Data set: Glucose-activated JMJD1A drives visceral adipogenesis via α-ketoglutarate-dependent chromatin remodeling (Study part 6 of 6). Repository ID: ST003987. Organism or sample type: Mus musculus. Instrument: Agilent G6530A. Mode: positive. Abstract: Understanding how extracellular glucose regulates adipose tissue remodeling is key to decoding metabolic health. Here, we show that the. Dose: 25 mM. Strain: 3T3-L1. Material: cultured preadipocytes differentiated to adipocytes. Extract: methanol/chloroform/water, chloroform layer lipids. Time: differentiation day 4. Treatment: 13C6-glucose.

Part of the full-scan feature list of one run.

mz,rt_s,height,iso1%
155.072,742,2.8e2,-
466.497,743,1.1e3,-
436.341,743,8.1e2,-
640.551,743,3.7e2,-
600.524,743,5.5e2,-
280.159,743,3.4e2,-
130.051,743,3.3e2,-
318.288,743,3.1e2,-
317.283,744,4.2e2,-
130.088,744,3.3e2,-
219.176,744,3.2e2,-
139.120,744,2.9e2,-
316.284,745,1.2e3,-
811.655,745,4.1e2,-
188.127,745,3.4e2,-
742.573,745,2.9e2,-
105.068,746,4.6e2,-
142.123,746,4.1e2,-
766.568,746,3.8e2,53
750.627,746,3.5e2,-
601.529,746,3.5e2,-
185.115,746,3.3e2,-
823.635,746,2.8e2,-
790.626,746,4.9e2,-
781.596,746,4.2e2,-
784.592,746,4.0e2,-
718.556,746,2.8e2,-
207.160,748,3.8e2,-
387.275,748,3.8e2,-
782.646,748,3.6e2,-
253.214,748,3.1e2,-
537.532,748,3.0e2,-
255.232,748,2.8e2,-
281.212,748,4.1e2,-
781.587,749,4.7e2,-
269.216,749,4.4e2,-
428.385,749,3.4e2,-
420.233,749,3.0e2,-
414.301,750,6.3e2,-
784.582,750,6.0e2,55
